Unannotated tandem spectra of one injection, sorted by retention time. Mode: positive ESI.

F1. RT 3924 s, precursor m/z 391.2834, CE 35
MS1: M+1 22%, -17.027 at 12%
118.961:34 123.887:15 131.007:19 133.050:11 150.020:100 154.947:24 166.925:13 187.116:15 211.100:12 240.964:14 260.268:43 261.225:29 261.974:18 278.000:15 280.340:45 306.249:13 323.999:17 327.287:19 343.420:20 361.057:27 364.324:15 374.263:24

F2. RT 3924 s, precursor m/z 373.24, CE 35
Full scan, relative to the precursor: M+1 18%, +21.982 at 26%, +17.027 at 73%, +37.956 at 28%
134.130:9 197.107:7 211.837:4 231.006:13 265.118:9 268.104:9 269.139:5 281.292:27 287.949:5 299.142:29 310.195:4 313.223:17 319.322:12 325.738:11 327.259:4 331.956:23 338.244:6 354.669:34 355.346:100 356.022:14 359.143:14 371.393:7

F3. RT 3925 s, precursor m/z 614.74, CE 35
175.134:17 322.997:25 358.085:13 383.121:27 399.189:11 416.015:17 422.331:16 440.190:16 483.456:18 517.243:85 536.915:69 551.054:100 566.848:17 569.195:27 579.342:10 582.957:12 596.520:83 597.230:33

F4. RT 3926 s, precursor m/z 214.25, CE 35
70.934:42 81.047:8 84.946:16 98.873:5 130.086:9 134.981:3 154.047:2 154.958:6 158.163:44 170.109:8 170.896:4 178.047:7 178.939:3 190.784:3 196.025:100 197.118:38

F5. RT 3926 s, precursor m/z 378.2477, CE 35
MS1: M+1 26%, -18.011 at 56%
127.009:9 161.135:8 164.924:23 166.938:14 169.209:37 195.108:13 211.153:7 227.065:13 248.988:18 283.129:7 291.191:13 297.363:14 300.256:20 314.806:15 329.174:13 332.766:14 341.104:7 343.077:68 346.859:17 360.040:69 361.208:100 363.341:11

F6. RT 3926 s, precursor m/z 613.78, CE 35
271.017:22 284.168:56 289.165:13 333.105:25 341.112:100 347.279:30 366.893:14 394.346:15 413.300:54 415.236:37 429.050:12 429.701:32 493.187:25 493.847:37 495.393:22 499.587:21 540.297:16 561.035:27 562.692:13 573.756:17 577.298:31 585.324:39

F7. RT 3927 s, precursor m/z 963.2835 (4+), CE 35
1137.301:8 1207.643:13 1871.253:9 1899.500:15 1920.294:11 1931.701:20 1940.778:9 1949.949:26 1957.324:7 1962.316:10 1963.272:20 1971.947:7 1975.057:8 1977.618:11 1978.328:42 1980.015:100 1981.297:12 1984.367:15 1987.690:7 1989.452:8 1993.048:19 1996.750:15

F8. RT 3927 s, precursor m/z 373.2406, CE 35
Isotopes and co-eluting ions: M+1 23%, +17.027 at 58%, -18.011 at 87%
106.865:3 141.105:4 155.937:3 173.111:2 174.984:5 211.165:3 232.066:5 248.192:3 255.146:4 265.175:16 270.206:4 274.897:6 309.330:7 311.115:2 325.369:4 337.027:7 338.282:3 342.135:5 349.806:9 355.219:100 356.362:6 366.777:12

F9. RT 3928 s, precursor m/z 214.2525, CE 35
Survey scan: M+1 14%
71.064:69 84.980:45 106.944:17 151.859:13 158.136:44 160.840:47 172.800:15 178.051:49 179.146:32 195.954:100 197.095:71

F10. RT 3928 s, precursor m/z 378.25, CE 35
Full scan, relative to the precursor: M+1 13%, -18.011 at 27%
112.885:10 121.088:7 130.904:13 134.989:8 154.880:16 157.177:7 159.030:9 176.915:11 179.217:17 183.217:17 188.935:11 251.083:16 260.174:8 275.044:9 291.301:7 297.332:15 319.763:11 340.166:13 342.687:83 343.398:37 360.386:100 361.157:35

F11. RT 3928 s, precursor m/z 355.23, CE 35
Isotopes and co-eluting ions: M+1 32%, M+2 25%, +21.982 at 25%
119.058:3 224.930:2 261.273:4 269.849:4 309.017:5 313.780:42 318.959:4 331.404:5 337.229:100 346.080:5

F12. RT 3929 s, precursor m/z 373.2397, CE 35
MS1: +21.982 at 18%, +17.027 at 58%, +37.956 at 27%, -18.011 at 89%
136.947:6 169.155:2 199.244:4 255.117:2 257.308:4 261.184:9 265.266:3 269.161:5 270.933:11 279.208:24 281.265:4 311.312:6 313.219:18 314.132:9 327.000:25 332.296:6 337.768:12 345.765:7 348.834:6 355.225:100 356.193:11

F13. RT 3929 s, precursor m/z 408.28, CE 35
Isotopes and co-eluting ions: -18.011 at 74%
139.173:12 225.078:5 234.995:22 276.280:26 278.132:23 281.067:10 285.138:26 291.243:13 294.170:3 344.100:8 359.289:80 362.219:50 390.315:52 391.305:100

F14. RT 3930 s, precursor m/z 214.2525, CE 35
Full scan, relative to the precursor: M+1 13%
70.884:30 84.980:21 110.945:7 158.013:4 169.977:5 172.819:11 193.230:15 196.175:31 197.144:29 205.162:3 214.249:100

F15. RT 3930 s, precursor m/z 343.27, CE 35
278.152:5 297.946:3 299.102:2 308.080:4 325.353:100

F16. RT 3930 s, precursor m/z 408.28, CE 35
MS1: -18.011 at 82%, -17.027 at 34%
123.051:10 137.012:29 154.970:14 161.163:13 187.062:15 199.125:31 208.896:11 212.951:27 221.223:21 267.156:21 275.224:12 288.741:11 294.311:36 323.399:52 341.217:42 352.743:11 355.176:15 359.060:47 373.248:28 380.461:37 390.204:90 391.050:100

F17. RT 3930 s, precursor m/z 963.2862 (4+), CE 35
1137.435:40 1874.614:72 1890.926:45 1908.827:52 1912.352:67 1941.274:38 1941.936:29 1944.243:31 1947.229:27 1948.307:87 1953.895:100 1960.428:42 1961.298:41 1974.268:98 1979.503:57 1983.910:28 1986.354:32 1987.453:36 1993.113:41 1994.554:32 1996.914:71 1998.084:66

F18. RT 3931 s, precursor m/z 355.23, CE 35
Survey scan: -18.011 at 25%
133.028:2 156.978:2 222.935:4 293.359:3 308.967:3 313.827:25 319.224:8 323.159:2 327.034:3 337.332:100 348.917:3

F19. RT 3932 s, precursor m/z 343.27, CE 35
294.361:2 305.244:2 307.206:6 325.235:100

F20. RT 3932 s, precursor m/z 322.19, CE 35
90.935:6 111.115:3 216.031:4 236.190:15 245.058:24 262.148:10 277.254:3 277.969:26 287.307:6 291.100:16 294.979:6 304.254:100

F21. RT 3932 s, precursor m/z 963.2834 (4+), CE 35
1137.307:12 1871.835:10 1902.380:29 1913.276:17 1916.539:16 1928.791:32 1931.202:33 1938.199:11 1943.922:16 1951.236:27 1964.552:16 1967.502:12 1974.900:16 1978.325:20 1986.194:18 1987.885:18 1991.794:100 1993.723:73 1994.629:11 1996.640:33 1998.354:24 1999.982:64

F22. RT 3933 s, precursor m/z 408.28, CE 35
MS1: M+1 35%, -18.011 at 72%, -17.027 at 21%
171.206:5 175.055:7 193.231:5 217.079:4 241.116:6 278.258:12 311.718:7 317.249:10 320.389:4 341.279:14 346.150:7 348.926:17 351.107:4 359.158:15 362.833:4 364.402:8 373.426:6 374.691:11 384.774:4 390.366:100 391.308:19 405.893:7

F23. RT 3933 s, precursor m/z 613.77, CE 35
301.142:4 307.983:12 357.319:8 369.177:12 385.166:11 386.325:22 393.340:9 465.438:8 467.559:9 477.404:21 526.624:18 542.185:19 555.058:10 555.781:18 567.664:18 576.703:12 577.439:12 595.266:16 596.322:100 601.617:16 604.300:14

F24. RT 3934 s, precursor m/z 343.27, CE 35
181.151:3 284.319:2 307.259:8 324.786:20 325.389:100 334.031:3

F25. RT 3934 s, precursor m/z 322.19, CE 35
100.031:43 123.158:5 180.949:15 189.233:12 237.228:6 274.086:25 280.737:13 285.923:11 287.063:16 304.069:100 305.179:30

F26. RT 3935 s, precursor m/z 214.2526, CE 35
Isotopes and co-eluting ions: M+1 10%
71.053:27 84.970:12 94.967:7 96.913:21 109.127:12 122.948:13 129.096:11 170.121:3 193.992:4 196.961:100

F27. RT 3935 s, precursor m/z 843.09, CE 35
339.315:91 552.579:59 806.704:21 808.542:23 824.926:100 825.594:56

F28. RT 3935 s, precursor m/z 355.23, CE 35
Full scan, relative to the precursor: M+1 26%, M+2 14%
158.956:3 243.297:2 259.131:3 311.031:5 313.784:28 331.669:5 337.278:100

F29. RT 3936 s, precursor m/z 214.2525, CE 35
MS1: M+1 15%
67.014:3 85.904:14 92.899:4 94.950:24 97.055:11 99.044:8 108.953:6 125.033:8 126.890:15 129.138:5 132.973:3 144.996:10 146.940:6 159.178:14 168.835:25 174.037:3 179.200:29 187.083:27 192.192:30 197.041:100 198.229:15

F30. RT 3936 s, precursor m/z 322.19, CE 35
110.983:5 131.093:4 140.947:5 155.114:6 158.114:5 184.997:7 196.024:8 208.084:7 212.237:6 239.264:3 272.978:7 280.084:10 281.183:21 287.344:4 289.068:6 291.192:31 304.116:100 305.191:16 307.797:15

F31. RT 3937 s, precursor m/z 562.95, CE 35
203.092:7 226.243:13 272.860:22 287.041:8 335.675:14 375.327:20 377.204:57 382.147:7 430.416:9 442.708:47 466.874:44 483.429:30 513.128:14 526.194:28 527.682:16 533.050:19 544.183:98 545.351:100

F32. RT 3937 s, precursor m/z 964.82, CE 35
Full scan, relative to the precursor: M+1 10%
486.279:14 548.456:26 579.949:19 592.032:9 790.771:29 799.434:8 809.383:6 846.439:25 863.453:25 876.160:16 881.137:9 897.515:7 900.570:15 901.609:32 906.584:100 908.078:6 919.763:19 920.961:11 935.072:22 936.677:11 945.983:12 947.069:13

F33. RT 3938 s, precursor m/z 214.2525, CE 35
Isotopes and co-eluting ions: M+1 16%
71.982:10 85.030:15 86.017:15 97.023:24 98.962:12 127.047:16 144.995:5 173.179:5 179.220:2 196.984:100 198.100:5

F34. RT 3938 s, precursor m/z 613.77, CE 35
347.115:50 365.372:18 367.156:47 380.143:53 416.727:15 492.260:31 533.432:41 553.992:28 559.326:68 577.044:13 580.967:52 595.482:100

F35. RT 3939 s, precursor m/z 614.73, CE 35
318.143:14 411.195:25 443.141:15 486.747:65 525.521:44 568.488:15 573.218:100 574.130:23 596.647:66 597.343:32

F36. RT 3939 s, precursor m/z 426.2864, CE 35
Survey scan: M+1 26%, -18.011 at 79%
175.960:9 184.917:2 241.194:6 245.182:15 251.978:7 259.987:3 281.109:5 326.897:4 338.154:9 339.230:19 362.441:3 366.326:16 377.395:10 379.928:12 390.456:13 391.879:9 395.079:11 395.748:5 398.221:21 408.284:100 409.348:39

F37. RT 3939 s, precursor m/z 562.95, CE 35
218.843:18 220.903:13 236.112:4 237.910:18 334.127:18 377.251:75 401.079:24 421.470:6 457.400:7 459.529:5 460.395:4 463.690:22 487.239:6 501.585:12 513.017:10 519.486:21 526.384:47 527.916:32 534.361:19 544.257:100 545.499:23 553.964:24

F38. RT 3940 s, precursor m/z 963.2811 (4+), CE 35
919.213:10 1207.039:6 1854.953:18 1862.674:6 1871.156:7 1878.060:7 1917.066:6 1957.697:8 1958.918:11 1963.585:8 1969.549:11 1971.243:56 1972.956:49 1977.796:6 1979.720:96 1982.909:100 1987.708:9 1990.009:9 1992.767:8 1994.676:50 1996.274:13 1997.690:28

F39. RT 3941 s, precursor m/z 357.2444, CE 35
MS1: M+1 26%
195.009:2 316.054:3 321.329:11 339.269:100

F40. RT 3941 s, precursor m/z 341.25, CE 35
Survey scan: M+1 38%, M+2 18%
108.993:2 123.027:2 151.152:2 163.023:2 243.193:2 253.106:2 295.242:3 305.133:5 323.288:100

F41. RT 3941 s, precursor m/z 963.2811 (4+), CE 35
891.089:11 933.800:15 1137.509:11 1207.200:10 1777.825:31 1920.952:21 1938.749:27 1941.906:44 1945.236:50 1960.843:41 1962.758:19 1964.222:30 1970.707:29 1980.201:25 1985.283:25 1989.581:19 1990.375:15 1991.551:23 1994.369:33 1996.665:100 1997.685:88 1999.668:12

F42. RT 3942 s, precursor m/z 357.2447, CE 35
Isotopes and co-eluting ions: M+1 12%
171.090:2 208.950:2 260.180:5 268.936:3 339.233:100

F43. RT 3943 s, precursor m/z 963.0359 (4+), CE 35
933.970:6 1037.363:10 1137.481:13 1195.709:5 1207.268:17 1860.447:5 1888.247:5 1913.468:5 1922.252:6 1940.078:5 1941.535:7 1945.147:7 1968.215:17 1980.794:9 1981.598:5 1982.307:9 1985.694:8 1986.317:68 1989.658:100 1992.949:22 1998.273:10 1999.474:10

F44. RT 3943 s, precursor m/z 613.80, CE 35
265.051:32 313.266:25 327.252:19 381.292:22 387.390:33 398.244:34 425.413:73 426.138:53 467.234:14 509.333:54 568.131:36 577.940:20 595.318:34 596.305:100

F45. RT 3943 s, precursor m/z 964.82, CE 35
462.370:4 504.934:5 633.684:5 719.424:7 732.162:10 743.584:24 779.546:2 809.438:8 836.554:3 862.695:9 891.489:4 892.331:3 900.848:6 921.138:12 934.953:100 936.358:13 946.518:26

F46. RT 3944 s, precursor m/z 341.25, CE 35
179.151:3 211.070:3 245.217:4 247.230:5 259.156:3 293.701:3 305.260:7 323.332:100

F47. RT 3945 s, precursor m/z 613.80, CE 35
293.248:16 398.278:12 399.414:18 406.398:49 409.895:15 415.136:16 438.463:24 464.265:22 485.483:30 489.366:9 517.229:14 539.237:15 551.710:9 565.137:100 567.084:20 572.916:11 577.174:47 581.313:33 590.588:29 595.317:49 596.009:9 607.660:25

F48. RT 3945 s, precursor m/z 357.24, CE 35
227.043:4 245.179:3 263.143:5 321.273:8 339.235:100

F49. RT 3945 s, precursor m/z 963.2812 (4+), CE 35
905.951:15 933.969:52 1137.304:33 1207.182:39 1207.887:19 1839.278:34 1878.346:74 1893.388:53 1922.997:37 1924.656:35 1945.119:58 1950.192:35 1961.227:14 1967.923:24 1969.580:14 1971.262:100 1975.212:27 1976.775:15 1988.818:45 1990.027:27 1991.114:27 1998.559:24

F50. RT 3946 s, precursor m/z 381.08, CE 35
145.853:3 166.156:4 178.825:4 194.973:7 208.000:5 222.161:3 242.827:3 280.691:6 287.171:7 291.003:6 293.200:21 297.209:3 309.235:4 323.130:6 324.350:4 331.213:9 334.991:6 337.378:5 345.367:7 349.400:8 362.347:19 363.293:100

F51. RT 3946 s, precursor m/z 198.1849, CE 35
68.967:49 78.901:26 80.934:12 83.047:100 84.956:12 85.938:31 92.956:16 94.995:39 99.962:18 106.931:70 110.107:16 110.947:51 112.086:15 114.091:49 121.030:57 123.070:12 128.136:28 156.074:30 157.053:19 163.085:19 180.077:27 181.157:43

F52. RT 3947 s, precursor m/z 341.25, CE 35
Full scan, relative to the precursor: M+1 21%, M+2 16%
120.893:3 131.087:2 163.952:2 209.038:3 235.145:3 247.280:3 323.302:100

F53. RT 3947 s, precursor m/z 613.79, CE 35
363.349:43 383.427:14 411.372:63 497.388:45 515.262:47 525.518:14 567.217:100 582.331:31 590.278:42 596.178:55

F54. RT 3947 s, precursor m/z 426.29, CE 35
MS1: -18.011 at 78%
173.122:4 175.166:16 197.167:4 227.248:12 228.224:4 229.247:12 257.226:5 279.265:13 303.183:5 308.329:6 312.156:22 318.932:14 320.889:10 341.418:4 357.189:6 367.907:5 377.365:6 381.309:3 381.929:8 390.914:14 402.376:6 408.208:100

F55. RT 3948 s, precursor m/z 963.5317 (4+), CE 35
900.256:19 933.891:26 934.677:26 1137.770:24 1207.997:27 1861.430:44 1880.346:18 1893.060:19 1899.245:29 1923.545:59 1930.462:17 1953.195:27 1958.773:44 1959.754:100 1963.951:18 1964.931:24 1969.209:22 1971.096:18 1990.754:56 1991.908:26 1993.689:36 1995.106:26

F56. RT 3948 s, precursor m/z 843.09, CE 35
530.906:29 627.892:65 679.603:100 796.520:68 825.798:58

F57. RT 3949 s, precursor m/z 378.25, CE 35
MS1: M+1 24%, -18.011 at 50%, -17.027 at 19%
119.113:19 135.047:9 145.047:13 150.932:19 175.063:14 179.095:13 189.153:29 194.960:11 196.864:9 231.037:9 241.039:8 285.016:9 301.353:21 305.119:11 328.652:11 329.373:14 336.847:23 342.227:12 342.997:40 360.024:91 360.965:100 366.683:16

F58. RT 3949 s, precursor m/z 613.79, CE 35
251.255:29 284.327:9 374.229:13 411.431:8 442.218:46 455.522:26 479.283:11 487.269:10 488.072:11 499.236:24 499.897:11 515.441:17 527.622:10 528.450:21 549.988:19 555.367:31 558.088:11 567.450:100 572.922:9 577.187:20 595.049:8 596.488:32

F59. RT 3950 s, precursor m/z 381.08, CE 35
125.111:5 136.038:6 216.093:4 223.217:15 236.160:5 247.083:5 248.895:4 253.221:5 265.206:5 276.925:5 279.136:9 286.119:3 293.254:21 307.327:11 320.680:7 321.688:8 324.974:8 335.379:6 337.312:22 339.373:11 345.110:10 363.373:100

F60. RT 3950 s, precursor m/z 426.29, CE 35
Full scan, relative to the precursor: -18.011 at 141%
198.880:12 209.216:34 270.156:8 283.087:25 284.101:28 285.333:9 286.824:15 293.277:29 299.361:15 304.230:24 307.227:7 321.300:5 326.743:14 352.335:12 380.127:7 380.804:11 382.421:8 390.233:31 390.894:6 394.980:38 408.328:100 409.370:24

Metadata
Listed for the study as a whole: food metagenome, blank sample
Instrument: LTQ-FT (Thermo Fisher Scientific)
Run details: organism: food metagenome; food: Yogurt
Project: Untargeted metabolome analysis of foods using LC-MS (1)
